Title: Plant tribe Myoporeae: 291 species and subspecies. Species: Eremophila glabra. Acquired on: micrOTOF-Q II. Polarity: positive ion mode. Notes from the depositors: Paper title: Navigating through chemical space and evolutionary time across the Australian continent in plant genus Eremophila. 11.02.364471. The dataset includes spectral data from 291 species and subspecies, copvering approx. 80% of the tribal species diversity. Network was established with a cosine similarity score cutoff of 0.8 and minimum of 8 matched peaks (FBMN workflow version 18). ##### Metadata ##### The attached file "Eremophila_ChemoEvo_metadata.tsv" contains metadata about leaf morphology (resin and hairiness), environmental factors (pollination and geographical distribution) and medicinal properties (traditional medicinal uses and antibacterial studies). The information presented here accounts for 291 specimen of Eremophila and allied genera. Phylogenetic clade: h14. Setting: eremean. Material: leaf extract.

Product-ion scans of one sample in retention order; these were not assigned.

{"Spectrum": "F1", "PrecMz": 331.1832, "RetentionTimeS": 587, "mz_array": [316.0587,317.0628,301.0306,318.0657], "intensity_array": [100,19,3,2]}

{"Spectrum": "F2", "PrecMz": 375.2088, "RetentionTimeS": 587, "mz_array": [241.1238,297.1821,189.0928,315.1960,227.1078,213.0919,213.1282,95.0853,259.1346,171.0789,223.1155,242.1246,215.1064,245.1142,313.1780,229.1208,255.1370,195.1169,187.0745,199.1128,331.1893,207.1013,181.1000,201.0972,269.1925,314.1834,209.0970,270.2004,203.1031,195.0839,159.0760,298.1874,214.1026,109.0999,202.0935,67.0545], "intensity_array": [100,75,50,37,36,33,32,32,30,30,28,28,26,24,22,21,19,18,17,16,15,14,13,13,13,13,12,12,12,12,12,11,11,11,11,10]}

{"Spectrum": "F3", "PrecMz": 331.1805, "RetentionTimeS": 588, "mz_array": [316.0586,317.0607,301.0359,318.0659,168.0052], "intensity_array": [100,19,3,3,2]}

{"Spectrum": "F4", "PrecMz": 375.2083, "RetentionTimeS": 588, "mz_array": [241.1217,297.1856,95.0863,259.1362,223.1119,189.0899,171.0816,315.1948,195.1181,215.1055,242.1274,227.1146,213.0990,199.0723,229.1231,279.1712,298.1860,187.0748,211.1126,216.1115,199.1051,313.1789,109.0988,245.1265,209.0953,237.1277,177.0878,175.0736,173.0983,201.0928,251.1746,228.1150,197.0939,316.2061,200.1184,157.0633], "intensity_array": [100,71,50,47,41,40,32,28,21,20,20,19,19,17,16,15,15,15,14,13,13,13,13,13,12,12,12,11,10,10,10,9,9,9,9,9]}

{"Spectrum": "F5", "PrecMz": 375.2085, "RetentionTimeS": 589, "mz_array": [241.1231,297.1877,95.0849,259.1333,189.0937,227.1081,223.1085,171.0814,315.1943,242.1254,213.1225,229.1253,228.1059,245.1266,215.1086,255.1463,201.0880,195.1140,260.1370,187.0773,81.0708,83.0848,298.1853,269.1931,279.1733,269.1510,246.1196,199.1057,230.1273,316.1953,197.1044,177.0940,190.0901,109.1003,191.1052,211.1123], "intensity_array": [100,55,36,34,33,29,28,28,25,24,22,20,20,20,17,16,14,13,12,11,11,10,10,9,9,9,9,8,8,8,8,8,8,7,7,7]}

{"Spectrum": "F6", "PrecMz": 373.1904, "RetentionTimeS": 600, "mz_array": [213.1264,269.1867,313.1785,199.1142,159.0824,227.1449,171.0830,257.1189,185.0941,187.0769,271.1375,314.1848,331.1878,173.0967,189.0933,215.0668,203.0695,255.1402,245.1139,295.1670,217.0824,214.1308,267.1698,131.0843,228.1470,231.1031,270.1959,253.1258,119.0835,71.0489,145.0609,81.0717,243.0980,201.0934,233.1314,215.1054], "intensity_array": [100,62,59,42,30,28,25,24,23,22,22,17,16,16,15,15,15,15,14,14,14,12,12,12,11,10,10,9,9,9,9,9,9,9,9,8]}

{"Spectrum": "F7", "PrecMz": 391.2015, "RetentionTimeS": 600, "mz_array": [313.1816,269.1938,331.1906,213.1269,314.1815,199.1101,257.1142,255.1379,191.0704,271.1301,127.1101,227.1455,187.0759,270.1938,373.1993,159.0771,332.2037,229.1231,245.1198,83.0847,161.0979,175.0755,217.0851,185.0955,231.0977,205.0781,214.1335,241.1498,285.1813,241.1212,171.0813,295.1673,243.1082,203.0811,215.1086,109.0993], "intensity_array": [100,44,41,34,21,20,16,16,15,15,14,14,14,11,10,10,10,9,9,8,8,7,7,7,7,7,7,7,6,6,6,6,6,5,5,5]}

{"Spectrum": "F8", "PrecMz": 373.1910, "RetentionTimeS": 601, "mz_array": [313.1780,213.1259,269.1905,227.1414,199.1123,159.0812,331.1967,257.1193,187.0771,185.0928,157.0645,171.0812,314.1807,271.1295,295.1708,270.1933,214.1376,145.0663,173.0983,201.1322,215.1492,217.0837,253.1205,315.1808,69.0719,229.1178,243.1048,285.1847,189.0941,245.1165,185.1357,95.0856,200.1170,225.1351,241.1294,332.1977], "intensity_array": [100,98,65,52,44,34,31,30,28,26,22,20,19,18,17,15,15,15,14,12,12,11,11,11,11,11,10,10,10,10,9,9,9,8,8,8]}

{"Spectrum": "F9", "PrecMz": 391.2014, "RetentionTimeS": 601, "mz_array": [313.1801,269.1884,213.1272,331.1919,314.1839,271.1341,191.0704,257.1170,255.1418,199.1134,175.0740,270.1935,127.1113,201.1244,227.1409,187.0782,295.1717,245.1195,109.0994,295.2052,373.1977,159.0791,147.0857,189.0954,332.1951,391.2065,214.1315,241.1234,229.1217,243.1056,241.1547,185.0990,205.0849,215.1387,171.0793,203.0680], "intensity_array": [100,57,35,29,26,21,20,19,17,16,15,14,13,12,11,10,10,9,8,8,7,7,7,7,7,7,6,6,6,6,6,6,5,5,5,5]}

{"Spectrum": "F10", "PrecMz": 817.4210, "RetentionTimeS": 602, "mz_array": [373.2008,391.2113,313.1800,374.2044,392.2164,314.1812,127.1111,375.2041,331.1899], "intensity_array": [100,68,24,19,15,7,5,5,3]}

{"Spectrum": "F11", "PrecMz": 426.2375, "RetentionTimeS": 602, "mz_array": [313.1789,269.1890,373.1997,314.1815,257.1191,331.1892,391.2142,191.0680,213.1257,127.1124,255.1386,295.1616,374.2096,271.1355,270.1933,245.1180,392.2170,175.0756,217.0877,205.0922,243.1016,199.1172,203.0670,189.0859,246.1156,272.1496,229.1159,393.2264,145.0835,187.1126,285.1829,332.1884,227.1033,171.0840,231.0956,161.1011], "intensity_array": [100,34,31,30,15,14,14,11,10,9,9,8,8,7,7,7,6,6,5,5,4,4,4,4,4,3,3,3,3,3,3,3,3,3,3,3]}

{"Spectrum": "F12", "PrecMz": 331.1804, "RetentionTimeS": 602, "mz_array": [316.0583,315.0550,159.0820,213.1267,255.1361,199.0778,317.0622,201.1243,171.0838,270.0546,199.1170,271.1323,227.1259,191.0694,215.0684,257.1177,69.0685,145.0623,313.1698,256.1335,229.1198,173.0902,203.0766,187.0695,271.0548,169.0990,131.0817,217.0842,173.1577,215.1413,143.0881,245.1165,301.0319,243.1008,175.0724,185.0883], "intensity_array": [100,25,20,15,15,12,12,11,9,8,8,8,7,6,6,6,6,6,6,6,6,5,5,5,5,5,4,4,4,4,4,4,4,4,4,4]}

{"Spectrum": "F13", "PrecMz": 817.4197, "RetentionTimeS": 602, "mz_array": [373.2018,391.2112,313.1796,374.2042,392.2150,314.1832,331.1892,127.1126,375.2037,393.2200], "intensity_array": [100,71,31,20,19,8,4,4,3,3]}

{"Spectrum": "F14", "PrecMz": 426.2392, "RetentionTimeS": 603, "mz_array": [313.1818,373.2022,269.1902,391.2102,314.1889,331.1915,271.1309,191.0727,127.1091,255.1393,257.1196,374.1998,245.1197,205.0843,270.1907,213.1268,217.0827,296.1704,392.2186,199.1057,295.1713,285.1832,229.1168,203.0702,243.0963,241.1303,332.1903,240.1129,231.0993,69.0690,175.0712,229.0840,258.1270,267.1776,393.2127,202.1871], "intensity_array": [100,44,33,25,24,22,19,14,13,11,10,7,7,7,7,6,6,6,5,5,5,5,5,4,4,4,4,4,3,3,3,3,3,3,3,3]}

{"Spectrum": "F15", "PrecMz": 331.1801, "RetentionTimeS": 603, "mz_array": [316.0603,159.0827,213.0922,315.0548,317.0657,255.1421,313.1879,199.0826,199.1069,213.1268,171.0767,187.0774,169.0976,69.0691,155.0857,215.0789,271.1361,227.1011,187.1093,131.0831,175.0741,200.0784,185.0936,173.0982,243.1002,145.0652,227.1397,287.0504,229.1275,270.0471,173.0571,191.0665,217.0882,171.1093,157.1011,201.1302], "intensity_array": [100,33,28,27,26,26,23,22,20,17,17,16,15,15,15,14,14,14,13,12,12,12,11,11,11,11,11,11,11,11,10,9,9,9,9,9]}

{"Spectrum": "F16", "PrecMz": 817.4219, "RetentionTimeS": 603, "mz_array": [373.2015,391.2118,313.1793,374.2059,392.2189,314.1853,127.1113,375.2034], "intensity_array": [100,63,25,22,17,6,4,2]}

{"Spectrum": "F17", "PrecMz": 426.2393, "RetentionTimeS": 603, "mz_array": [313.1793,373.2036,269.1883,391.2121,314.1817,271.1342,191.0690,331.1934,257.1190,255.1373,270.1938,175.0752,295.1671,374.2115,392.2239,127.1149,203.0681,213.1290,109.0995,241.1621,245.1184,315.1824,285.1811,217.0955,215.1738,159.0689,243.1230,205.0836,333.1971,303.2025,227.1274,199.1547,260.1628,373.0764,272.1365,258.1377], "intensity_array": [100,36,31,22,22,19,15,14,11,10,9,9,9,8,8,7,6,5,5,5,5,5,4,3,3,3,3,3,3,3,3,3,3,3,3,2]}

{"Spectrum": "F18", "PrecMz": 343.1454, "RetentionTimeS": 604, "mz_array": [244.0748,231.0638,243.0644,245.0774,95.0865,325.1468,230.0571,229.0459,81.0718,326.1461,232.0624,241.0783,96.0941,255.0807,241.1244,265.1321,283.1278,227.0654,233.0761,261.1048], "intensity_array": [100,44,33,33,33,25,14,11,10,8,7,6,5,5,5,4,4,4,4,4]}

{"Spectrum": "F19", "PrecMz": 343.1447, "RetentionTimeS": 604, "mz_array": [244.0734,231.0642,243.0656,325.1447,95.0867,245.0819,229.0510,232.0621,230.1080,230.0558,81.0679,279.1339,343.1447,255.0684,326.1504,292.1158,71.0478,227.1243,215.0892,232.0239,241.0878,159.0567,125.1175,269.0795,257.0664,67.0542,265.1409,307.1356,70.0733], "intensity_array": [100,48,25,24,22,19,9,8,7,6,6,6,6,6,4,4,3,3,3,3,3,3,3,3,3,3,3,3,2]}

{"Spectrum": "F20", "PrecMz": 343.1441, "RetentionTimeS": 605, "mz_array": [244.0732,231.0657,243.0606,95.0842,325.1406,245.0751,241.0796,230.0573,215.0664,326.1406,232.0679,81.0716,307.1307,229.0876,279.1359,241.1270,67.0537,119.0991,215.1542,269.1512,246.1417,253.0815,188.0890,216.0807,95.1229,199.0753,293.1984,223.1434,257.0724,227.0649,93.0676,65.0360,184.0590,311.1250], "intensity_array": [100,39,28,23,20,13,6,6,6,5,5,5,4,4,4,4,3,3,3,3,3,3,3,2,2,2,2,2,2,2,2,2,2,2]}

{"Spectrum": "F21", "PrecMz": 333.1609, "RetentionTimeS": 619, "mz_array": [255.1379,237.1254,227.1428,273.1495,203.1042,213.1203,256.1428,209.1290,214.0943,199.1124,171.0777,199.0844,257.1522,185.0926,257.1187,227.1004,209.0975,229.1239,175.0843,274.1480,159.0823,219.1243,295.1662,228.1113,157.0647,195.0777,228.1499,245.1492,232.1061,272.1391,117.0805,204.1158,331.0920,225.1362,189.0500,263.9646], "intensity_array": [100,37,26,22,19,18,18,14,14,13,13,12,12,11,11,10,10,10,9,9,9,9,9,8,8,8,8,8,8,7,7,7,7,7,7,7]}

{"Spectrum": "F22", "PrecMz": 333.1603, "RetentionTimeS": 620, "mz_array": [255.1374,237.1263,273.1502,203.1087,227.1378,209.1311,227.1126,222.1005,199.0729,199.1515,213.0914,256.1411,229.1243,213.1181,181.1008,201.0920,214.0931,221.1139,199.1137,195.0811,232.1044,189.0914,316.0559,171.0853,191.1000,186.0940,245.1188,257.1146,331.0829,225.1218,167.0848,243.1026,172.0893,231.0989,175.0823,238.1432], "intensity_array": [100,33,30,26,21,20,20,17,15,14,13,13,12,11,10,9,9,9,9,9,9,8,8,8,7,7,7,7,7,7,7,7,7,7,7,7]}

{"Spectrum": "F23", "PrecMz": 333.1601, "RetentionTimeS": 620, "mz_array": [255.1394,237.1265,203.1049,227.1440,199.0750,273.1504,227.1054,209.1281,213.0963,229.1242,214.0980,232.1133,199.1453,222.1052,256.1400,274.1585,191.1061,305.1313,187.0741,159.0947,211.1118,200.0737,238.1308,257.1134,199.1150,240.1142,157.0630,173.1064,228.1086,273.2361,295.1624,81.0671,195.0805,186.0991,183.1140,245.1250], "intensity_array": [100,35,28,28,27,27,25,24,24,18,16,15,13,12,12,12,11,11,11,10,10,10,10,10,9,9,9,9,9,9,8,8,8,8,7,7]}

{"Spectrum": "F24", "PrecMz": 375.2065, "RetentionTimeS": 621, "mz_array": [241.1235,297.1844,259.1353,95.0875,189.0917,227.1063,223.1141,171.0805,215.1037,242.1258,229.1203,315.1951,213.0885,207.0991,245.1127,195.1241,298.1871,187.0744,279.1729,228.1159,255.1416,216.1175,143.0845,181.1059,209.0970,175.0721,69.0689,316.2072,201.0980,195.0791,203.1071,67.0520,177.0974,260.1342,211.0828,251.1792], "intensity_array": [100,61,37,34,33,26,25,22,21,19,16,15,15,14,13,12,11,10,10,10,8,8,7,7,7,7,7,7,7,6,6,6,6,6,6,6]}

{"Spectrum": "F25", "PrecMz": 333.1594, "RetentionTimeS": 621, "mz_array": [255.1381,273.1499,237.1311,227.1111,227.1457,256.1427,175.0719,203.1125,229.1225,209.1254,232.1065,214.0991,213.0860,195.0788,221.1140,187.0792,189.0923,137.0608,211.1082,222.1189,201.0843,129.0749,215.1010,199.0839,259.1174,204.1106,213.1268,274.1643,228.1496,245.1608,305.1244,240.1201,159.0793,191.1091,197.0900,316.0585], "intensity_array": [100,27,25,23,19,17,17,17,16,14,14,14,13,12,11,11,9,9,9,9,8,8,8,8,8,8,7,7,6,6,6,6,6,6,5,5]}

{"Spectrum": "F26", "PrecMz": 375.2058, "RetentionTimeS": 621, "mz_array": [241.1212,297.1868,189.0926,259.1326,95.0866,229.1194,227.1103,315.1968,223.1221,213.0922,242.1305,195.1138,171.0807,207.0995,215.1042,201.0917,298.1837,209.0972,279.1759,298.2191,109.1007,260.1310,199.0749,187.0723,255.1465,245.1157,69.0687,143.0950,269.1492,195.0804,216.1214,67.0556,228.1096,197.0945,175.0768,260.1714], "intensity_array": [100,51,46,41,29,23,23,22,21,18,18,18,17,17,15,12,12,10,10,10,9,9,9,9,8,8,6,6,6,6,6,6,6,6,5,5]}

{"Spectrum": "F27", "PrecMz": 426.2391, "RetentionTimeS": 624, "mz_array": [241.1224,297.1850,315.1955,259.1340,207.1039,227.1059,189.0920,260.1386,229.1198,298.1826,255.1340,213.0910,237.1259,95.0867,228.1123,215.1076,245.1137,187.0739,316.2000,242.1356,319.1650,213.1195,171.0802,244.1669,225.1285,243.1459,191.1064,195.0816,163.0765,209.1345,214.1053,223.1091,331.2120,109.1000,273.1603,190.0968], "intensity_array": [100,86,85,81,37,35,31,29,26,21,21,20,19,18,18,18,18,17,14,14,13,13,12,12,11,11,11,11,10,10,10,9,9,9,9,8]}

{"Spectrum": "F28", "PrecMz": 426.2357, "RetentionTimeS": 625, "mz_array": [297.1845,315.1939,259.1342,241.1221,189.0945,229.1232,227.1062,298.1870,207.0974,316.2013,95.0859,177.0916,109.0995,245.1138,260.1367,244.1477,255.1466,96.0929,203.1041,215.1025,242.1217,228.1095,187.0730,237.1325,209.1356,171.0829,195.0761,202.0892,295.1575,319.1551,314.1963,357.2223,283.1746,279.1833,256.1465,297.3057], "intensity_array": [100,80,75,71,41,30,29,24,23,23,23,19,17,15,15,14,14,14,14,13,13,12,11,11,10,10,9,9,9,8,8,8,8,8,8,8]}

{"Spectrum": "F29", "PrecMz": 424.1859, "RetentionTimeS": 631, "mz_array": [269.1208,329.1396,347.1487,287.1270,311.1261,389.1579,348.1577,390.1645,225.1260,330.1532,312.1344,288.1356,259.1300,251.1018,201.0569,177.0689,270.1268,407.1742,189.0553,315.1828,191.0636,173.0561,226.1273,243.1049,81.0711,313.1282,365.1564,371.1435,172.0867,241.1284,347.3163,251.1702,404.3724,373.7354,252.1312,129.0805], "intensity_array": [100,70,66,55,48,38,27,19,18,16,15,14,14,13,11,10,10,10,8,8,8,7,7,7,7,7,7,7,6,6,6,6,6,6,6,5]}

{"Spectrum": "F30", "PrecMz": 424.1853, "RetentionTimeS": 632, "mz_array": [269.1174,347.1483,329.1353,287.1306,311.1276,389.1562,225.1308,270.1238,330.1582,312.1315,390.1674,288.1338,251.1026,348.1494,407.1673,243.1013,371.1384,305.1403,271.1203,243.1312,252.1111,245.1193,203.0872,252.0613,373.1938,201.0496,331.1740,224.1034,259.1344,178.1217,241.1264,215.1310,257.1183,229.0803,349.1662], "intensity_array": [100,65,49,42,42,30,28,20,20,18,18,15,14,14,11,11,9,9,9,8,7,6,6,6,6,6,6,5,5,5,5,5,5,5,4]}
